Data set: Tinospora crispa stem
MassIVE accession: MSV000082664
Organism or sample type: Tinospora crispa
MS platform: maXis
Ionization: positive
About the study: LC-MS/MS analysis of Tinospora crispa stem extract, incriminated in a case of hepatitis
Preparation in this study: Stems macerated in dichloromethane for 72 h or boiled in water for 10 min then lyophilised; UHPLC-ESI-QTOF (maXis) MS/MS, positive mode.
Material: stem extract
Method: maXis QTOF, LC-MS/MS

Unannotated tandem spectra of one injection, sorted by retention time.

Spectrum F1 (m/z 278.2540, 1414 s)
m/z;Intensity
107.086;12
109.101;5
113.093;6
115.963;6
116.982;5
121.027;16
128.042;7
130.887;5
131.085;4
136.087;4
145.099;5
149.023;100
150.025;13
163.003;6
168.926;9
169.930;6
187.147;5
188.221;4
192.913;4
193.001;4
203.096;8
206.908;6
209.902;3
213.879;7
213.917;4
222.120;6
231.994;3
240.132;7
276.277;6

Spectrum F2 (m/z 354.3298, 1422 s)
m/z;Intensity
97.045;33
99.064;100
113.044;29
113.080;24
114.083;33
115.038;35
115.956;23
127.093;52
131.087;45
132.054;19
136.077;23
147.084;26
152.009;27
155.125;29
157.031;26
172.087;30
173.980;19
174.891;26
176.002;26
179.104;38
180.984;28
208.972;35
212.046;41
225.978;32
235.766;32
238.060;23
253.193;35
260.900;22
262.084;39
264.101;25
264.875;24
283.037;27
287.959;32
314.305;25
317.304;26
337.178;23

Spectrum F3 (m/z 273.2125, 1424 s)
m/z;Intensity
98.072;23
105.072;23
107.085;49
111.080;27
114.916;14
115.008;22
121.014;33
121.101;100
123.044;17
123.106;12
131.030;15
131.084;20
134.076;5
135.028;23
139.115;21
149.042;27
151.026;8
152.082;21
152.910;14
152.947;17
155.035;24
162.993;16
165.021;18
166.958;15
174.904;14
174.956;14
182.231;5
182.861;23
194.820;5
195.135;27
195.969;11
234.030;18
238.052;14
271.130;19

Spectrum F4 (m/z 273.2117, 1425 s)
m/z;Intensity
91.055;33
91.098;21
93.072;36
97.065;47
105.070;16
107.061;20
107.088;17
110.974;15
111.983;10
121.065;15
121.102;100
122.103;26
131.999;24
133.048;18
135.029;12
138.091;12
139.130;12
140.919;15
149.094;17
150.923;18
163.118;19
164.997;18
166.941;18
167.142;13
170.035;15
174.139;15
176.123;23
182.924;17
185.052;18
197.056;18
202.872;17
212.948;13
225.042;11
245.166;15
255.111;12
256.167;17

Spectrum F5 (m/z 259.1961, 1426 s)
m/z;Intensity
129.034;12
132.961;9
133.053;65
133.097;7
135.031;10
135.050;7
135.156;6
140.916;5
145.988;18
147.079;8
149.044;100
150.047;15
150.842;6
151.042;17
156.889;13
156.998;19
158.038;5
158.970;14
166.812;5
167.057;45
178.026;5
210.879;3
225.863;12
226.982;13
231.092;12

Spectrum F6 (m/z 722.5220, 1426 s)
m/z;Intensity
133.087;100
147.080;31
167.108;33
177.109;58
247.205;22
256.792;30
282.859;20
289.253;23
291.229;78
293.134;20
309.191;20
318.256;25
335.257;62
343.223;23
347.958;28
369.297;28
370.659;22
375.891;20
383.169;22
383.247;42
399.804;20
430.747;22
431.960;23
432.833;20
518.250;20
552.606;23
565.608;27
574.704;21
582.589;32
611.711;26
620.094;24
620.916;25
630.792;20
651.185;28
705.480;46
706.484;34

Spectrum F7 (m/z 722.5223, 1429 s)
m/z;Intensity
107.968;42
133.076;55
140.070;53
157.084;59
292.235;74
319.041;48
335.257;44
342.725;45
347.962;40
352.924;40
371.010;45
384.739;48
406.699;40
412.897;44
427.921;42
441.297;45
452.667;51
474.733;42
476.738;56
483.840;47
484.754;47
495.822;41
514.098;45
534.695;44
540.585;44
549.088;44
555.657;56
559.698;49
562.826;44
580.337;45
617.732;63
662.484;55
664.545;49
671.678;53
705.478;100
722.512;63

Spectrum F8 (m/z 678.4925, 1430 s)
m/z;Intensity
129.071;37
133.085;63
165.094;56
166.093;33
175.095;34
177.111;100
196.864;31
221.134;41
242.951;40
289.250;32
291.235;58
292.233;42
304.926;39
306.764;33
311.060;39
321.941;48
322.817;32
371.158;46
392.734;55
424.922;46
425.104;32
432.751;35
433.652;43
439.701;35
448.740;35
461.130;33
468.699;39
489.758;39
496.713;31
521.136;37
535.318;33
542.562;32
561.507;33
641.271;32
661.451;51
663.455;39

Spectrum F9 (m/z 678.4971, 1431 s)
m/z;Intensity
129.108;46
133.087;97
155.114;59
165.091;61
173.077;43
175.097;44
177.123;66
221.138;43
226.877;44
235.128;52
246.795;46
291.233;49
292.235;63
322.760;47
327.301;44
344.741;58
405.198;47
405.888;54
414.807;44
443.713;49
447.719;46
486.671;53
489.120;47
490.203;58
518.780;51
519.622;43
530.732;49
535.317;82
535.764;44
540.563;48
550.818;54
567.231;48
581.048;43
583.120;49
596.357;49
661.449;100

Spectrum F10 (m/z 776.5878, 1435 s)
m/z;Intensity
89.060;26
131.073;24
133.086;65
173.143;24
177.111;28
248.779;24
265.165;44
266.168;24
323.840;25
337.263;24
355.246;42
360.711;28
371.223;36
405.789;32
431.104;32
459.276;38
483.899;42
486.578;30
493.787;30
495.082;27
503.304;25
521.596;30
572.643;26
575.598;28
579.040;30
591.358;100
592.367;41
592.631;25
601.730;25
608.672;26
627.554;29
646.545;52
650.584;27
674.752;36
689.125;33
712.815;25

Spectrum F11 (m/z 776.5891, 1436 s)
m/z;Intensity
133.087;86
177.110;33
239.154;22
241.074;18
265.167;53
268.776;18
309.191;16
323.830;19
336.752;17
354.791;23
397.837;23
404.720;19
409.960;18
449.003;19
456.025;16
504.705;20
535.807;17
536.652;17
549.558;20
575.979;19
585.096;17
591.361;100
592.367;18
593.383;24
599.007;26
608.984;19
624.989;17
627.054;17
638.569;23
646.877;25
659.568;24
679.580;22
680.065;25
683.958;30
689.771;18
713.906;18

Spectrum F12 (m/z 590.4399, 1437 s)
m/z;Intensity
133.085;100
260.815;35
286.862;42
291.235;40
292.238;46
292.798;30
293.220;24
303.834;27
308.898;28
312.891;26
343.961;24
355.910;24
359.210;24
363.291;24
363.840;36
369.857;25
371.162;24
383.246;24
386.236;29
391.090;27
393.901;27
396.743;24
448.257;25
459.702;29
461.822;27
467.094;24
475.024;25
483.161;28
486.847;25
492.989;29
500.202;24
515.196;27
519.201;26
542.064;26
573.393;34
590.447;24

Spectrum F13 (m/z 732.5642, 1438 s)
m/z;Intensity
133.085;81
134.091;20
177.111;49
179.118;18
192.154;19
196.153;18
214.089;25
214.222;16
219.116;25
221.137;22
276.857;25
299.742;18
337.760;16
349.260;17
358.911;26
392.873;18
395.735;20
406.688;16
425.124;16
425.146;17
433.740;23
443.652;17
449.229;18
452.743;16
466.144;22
488.709;16
492.661;19
506.988;18
519.653;19
528.557;22
542.691;20
547.332;100
548.336;38
562.560;30
566.652;23
572.875;18

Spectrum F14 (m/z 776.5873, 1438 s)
m/z;Intensity
133.085;88
157.082;27
165.054;21
177.112;39
184.073;22
221.138;41
231.950;23
251.113;21
269.044;21
271.136;30
301.841;23
309.186;24
337.762;20
371.222;21
397.243;32
418.656;23
422.825;26
425.833;20
434.687;23
483.669;21
524.685;26
538.664;25
549.082;30
556.777;20
567.708;25
571.735;20
572.754;30
587.092;23
591.358;100
592.356;45
619.233;25
633.132;23
643.618;20
697.744;21
701.007;20
773.577;23

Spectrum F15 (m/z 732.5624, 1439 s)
m/z;Intensity
118.086;8
131.070;11
133.086;61
134.091;11
175.094;7
177.111;40
179.117;7
254.827;6
265.165;12
272.119;7
283.175;8
293.110;6
317.203;7
332.099;7
343.893;8
350.941;7
353.223;9
355.867;7
380.732;10
397.241;12
412.673;7
424.781;7
440.727;9
441.269;9
469.169;7
471.043;8
492.706;7
503.299;8
547.333;100
548.340;34
572.665;9
594.679;7
615.100;8
644.181;8
667.602;8
668.005;7

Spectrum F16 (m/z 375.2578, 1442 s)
m/z;Intensity
100.081;60
140.067;53
145.017;60
158.095;81
160.899;42
189.021;53
190.999;60
197.867;58
206.925;51
228.818;70
232.836;60
240.867;58
244.232;84
247.086;53
250.119;88
261.802;53
267.061;47
273.002;72
277.864;67
280.896;60
282.758;100
289.160;70
296.723;70
300.121;44
305.957;58
307.093;67
308.823;63
313.204;91
314.202;67
315.835;58
316.262;44
318.822;51
318.856;51
321.126;91
358.705;58
361.176;63

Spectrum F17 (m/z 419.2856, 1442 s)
m/z;Intensity
135.962;18
147.120;29
149.021;46
150.973;25
155.073;26
167.997;20
172.881;17
180.864;24
180.886;22
201.031;33
201.114;25
212.080;28
225.842;21
228.976;17
229.105;28
240.876;21
258.851;20
277.131;18
277.817;20
279.962;24
288.980;30
293.137;100
297.784;18
302.215;22
303.814;25
303.911;18
306.763;19
326.884;20
340.225;22
341.265;19
341.835;20
342.102;22
346.161;22
355.124;20
365.146;31
417.258;19

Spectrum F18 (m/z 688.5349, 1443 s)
m/z;Intensity
117.095;6
131.071;13
133.086;96
134.089;9
175.099;11
177.111;60
179.114;6
221.138;14
247.883;5
248.805;7
265.163;15
283.174;6
293.734;5
318.957;5
353.220;11
356.905;5
371.230;7
375.250;5
413.269;5
415.253;7
420.885;5
427.094;6
459.280;15
459.953;5
503.307;100
504.309;22
505.313;9
505.845;6
514.925;5
515.157;5
519.656;6
560.318;5
561.070;6
573.410;6
599.727;6
631.325;5

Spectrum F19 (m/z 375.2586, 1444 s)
m/z;Intensity
114.984;39
115.959;67
116.968;100
130.985;57
134.970;70
136.004;57
137.098;76
141.031;61
145.032;54
174.990;89
183.071;46
185.890;65
188.831;48
208.004;52
209.949;91
210.091;46
219.864;59
223.829;50
225.000;41
233.032;57
233.067;70
245.160;65
275.163;43
277.782;80
281.752;50
288.166;52
296.104;50
296.806;57
309.816;59
311.728;50
315.192;52
316.188;72
329.152;43
331.179;43
342.246;70
368.902;43

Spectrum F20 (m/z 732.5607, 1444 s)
m/z;Intensity
133.084;48
134.091;20
159.103;20
177.111;38
238.952;20
251.861;25
265.166;20
296.986;19
302.743;16
305.255;23
319.038;31
354.938;17
371.226;19
375.248;17
451.143;22
456.949;21
460.981;20
478.839;19
481.709;17
512.786;18
515.756;17
522.900;20
527.673;17
530.981;17
544.586;23
545.852;23
547.334;100
548.336;31
551.133;17
574.540;19
580.661;18
607.705;20
613.768;27
654.657;19
659.099;18
663.423;20

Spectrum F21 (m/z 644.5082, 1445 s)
m/z;Intensity
121.017;3
133.085;100
134.089;10
177.113;38
178.115;7
221.136;15
265.164;9
309.192;3
310.195;3
327.200;4
415.252;10
441.270;6
459.027;4
459.281;74
460.283;11
461.278;5
515.027;4
628.467;3

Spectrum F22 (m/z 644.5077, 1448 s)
m/z;Intensity
89.059;3
133.086;100
134.088;8
175.097;8
177.111;40
178.115;6
221.137;13
309.188;4
353.220;3
371.227;5
415.253;11
441.272;5
459.280;53
460.281;16
461.290;5
475.020;3

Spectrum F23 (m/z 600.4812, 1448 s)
m/z;Intensity
87.042;5
133.085;100
134.088;8
177.112;55
219.120;4
221.141;6
258.886;5
263.948;4
265.162;10
278.813;5
286.881;5
309.199;5
319.038;5
327.201;21
340.365;6
342.906;4
357.147;5
371.230;10
371.761;5
372.231;7
377.664;4
378.300;4
387.792;5
398.836;6
406.032;4
415.127;5
415.252;47
416.257;11
421.191;5
443.701;4
450.707;4
465.834;7
485.154;5
581.007;6
584.644;5
598.430;6

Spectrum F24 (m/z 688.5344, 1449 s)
m/z;Intensity
131.069;14
133.086;100
158.961;9
175.097;14
177.112;45
221.141;14
222.146;10
254.928;16
260.895;9
272.868;11
299.060;14
304.748;12
309.192;19
324.260;10
327.201;9
353.977;11
358.828;13
359.705;13
371.222;9
385.269;9
401.756;11
417.271;10
423.110;9
424.188;9
463.177;10
465.089;11
472.738;10
474.877;12
490.771;9
503.304;61
534.627;10
536.777;9
538.728;10
561.985;9
574.549;11
586.568;10

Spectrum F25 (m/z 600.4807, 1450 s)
m/z;Intensity
131.070;7
133.086;100
134.091;3
177.112;45
178.116;6
195.123;3
221.138;8
239.150;3
265.161;4
300.298;3
309.192;3
327.202;6
371.230;8
397.241;3
415.254;70
416.256;22

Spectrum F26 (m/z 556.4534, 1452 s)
m/z;Intensity
117.090;6
133.086;100
140.070;4
177.113;46
178.113;5
195.132;3
239.149;5
283.174;20
284.182;5
295.001;3
306.278;3
327.200;14
327.818;4
371.158;3
371.229;39
372.231;17
373.232;4
447.005;3
501.243;3
556.450;4

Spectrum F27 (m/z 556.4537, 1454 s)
m/z;Intensity
89.059;3
133.086;100
134.091;9
177.112;40
178.115;5
265.163;4
283.176;9
284.174;3
327.201;7
371.228;32
372.234;7
373.240;4

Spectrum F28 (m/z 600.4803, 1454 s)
m/z;Intensity
133.086;100
134.089;7
177.111;49
178.117;5
221.139;5
283.172;7
284.177;4
309.185;6
318.893;3
327.206;4
362.700;4
371.224;11
415.253;62
416.252;13

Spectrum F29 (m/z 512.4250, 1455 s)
m/z;Intensity
89.057;5
132.937;4
133.085;100
134.089;10
177.113;31
178.113;6
193.990;7
215.170;6
239.149;4
249.188;5
250.804;5
260.887;5
261.798;6
265.164;6
283.171;19
288.886;5
316.885;6
318.803;5
325.856;4
327.202;37
328.204;8
335.063;4
335.800;6
338.947;5
351.125;4
364.860;4
365.232;7
371.166;6
371.852;5
386.242;6
388.059;5
399.095;4
402.215;6
417.434;5
428.671;6
437.704;5

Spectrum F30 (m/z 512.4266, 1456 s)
m/z;Intensity
133.085;100
175.094;3
177.112;30
195.119;3
212.951;3
239.149;6
283.174;10
327.202;32
328.209;3

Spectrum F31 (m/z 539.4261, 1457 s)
m/z;Intensity
89.061;12
120.043;10
133.085;100
134.089;33
177.112;38
207.821;14
215.105;12
227.952;10
247.022;12
262.931;11
292.193;9
292.764;10
305.246;10
310.198;10
323.125;11
334.945;10
351.287;10
355.230;10
360.913;12
383.158;9
385.848;9
388.688;9
389.822;15
395.823;12
397.773;13
397.825;10
402.887;9
404.701;9
404.992;9
413.278;13
427.045;10
428.679;9
436.693;9
445.698;11
485.141;10
496.814;9

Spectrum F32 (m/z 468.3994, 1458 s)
m/z;Intensity
109.103;4
114.986;5
116.051;4
131.076;5
133.085;100
134.091;4
157.995;4
177.114;20
188.916;4
195.124;5
197.123;4
217.957;4
221.137;6
233.152;4
236.099;5
239.145;4
242.789;5
249.868;4
250.801;4
274.119;4
276.167;4
283.175;30
284.182;9
294.898;5
300.908;4
302.729;7
302.911;5
363.035;4
369.218;4
375.176;4
384.248;5
405.328;4
415.826;4
426.013;7
440.856;5
466.313;4

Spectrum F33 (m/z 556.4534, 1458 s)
m/z;Intensity
89.059;6
131.069;5
133.085;100
134.088;17
135.100;5
177.111;44
184.883;6
186.829;5
190.823;5
203.003;8
210.911;5
221.137;16
239.148;5
242.846;5
252.802;7
265.165;6
272.769;5
283.174;13
287.217;5
292.987;5
296.748;6
303.942;7
317.191;6
327.202;18
370.184;6
371.225;62
372.230;10
375.253;6
380.216;5
385.736;6
406.856;5
413.173;6
443.170;5
452.157;6
481.731;6
507.124;5

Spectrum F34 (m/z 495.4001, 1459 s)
m/z;Intensity
89.060;16
101.003;12
133.086;100
134.089;15
140.066;14
163.942;12
166.048;12
169.018;14
170.979;11
177.117;16
194.838;17
197.195;11
200.803;15
213.115;12
239.083;13
242.943;15
243.863;11
244.935;10
246.948;12
252.911;10
256.953;11
285.815;12
306.739;11
307.090;12
326.779;10
341.203;11
342.708;10
344.796;10
354.890;11
357.147;17
361.789;13
369.244;13
371.165;11
383.149;13
416.786;10
443.805;11

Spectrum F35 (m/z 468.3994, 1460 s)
m/z;Intensity
133.086;100
134.090;7
177.112;19
195.120;7
239.150;5
283.174;35
284.179;5
426.010;4

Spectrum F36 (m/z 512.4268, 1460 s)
m/z;Intensity
133.086;100
134.090;6
151.094;4
177.112;33
221.137;4
239.148;6
283.180;7
294.977;3
327.201;19
328.204;12

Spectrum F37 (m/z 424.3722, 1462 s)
m/z;Intensity
90.064;6
101.000;5
101.980;4
107.070;4
133.086;100
134.087;6
135.923;6
140.070;7
149.045;10
150.043;9
150.065;4
151.095;5
152.944;5
153.003;5
167.057;7
170.971;9
171.013;4
177.112;21
195.122;16
203.896;7
220.905;8
230.817;4
239.147;45
240.154;5
264.819;6
265.151;6
266.848;5
269.157;5
276.190;6
287.801;5
295.192;7
309.145;5
326.174;4
355.216;5
358.200;7
394.295;5

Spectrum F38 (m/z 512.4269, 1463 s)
m/z;Intensity
127.112;6
133.085;100
133.984;5
134.086;5
135.103;5
157.076;7
167.954;5
169.195;5
177.113;17
178.125;6
184.040;5
201.054;5
204.939;6
222.136;8
249.146;9
258.870;5
272.917;7
273.125;6
283.175;7
291.731;5
304.774;5
308.754;5
309.188;5
314.736;5
327.204;29
328.207;23
329.207;10
332.710;6
346.833;5
386.884;5
393.200;5
405.165;6
415.846;5
419.117;6
451.165;6
455.227;6

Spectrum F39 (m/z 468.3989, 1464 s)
m/z;Intensity
90.063;4
102.064;3
133.086;100
134.089;7
135.027;4
135.093;4
143.010;5
159.121;4
167.020;3
170.087;4
177.111;31
195.124;8
196.860;4
227.020;4
239.148;9
246.851;3
257.832;4
263.987;3
265.165;3
276.084;4
283.177;30
284.177;5
284.933;5
285.174;4
290.888;4
320.802;4
321.883;4
333.803;4
355.212;4
355.276;4
380.137;4
397.734;4
409.158;5
426.016;7
429.110;3
452.316;3

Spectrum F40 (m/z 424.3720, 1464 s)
m/z;Intensity
113.957;7
122.995;9
133.086;100
135.020;6
137.133;8
151.101;13
157.099;7
168.997;8
178.112;9
179.915;7
194.857;11
195.129;6
212.933;7
218.865;7
229.112;7
238.966;6
239.151;27
239.179;12
253.183;7
258.836;6
269.830;6
271.840;6
285.051;7
291.082;8
294.817;6
300.961;7
310.996;6
313.209;12
313.982;6
336.157;6
349.080;7
359.245;7
368.234;7
373.227;7
401.717;6
419.184;9
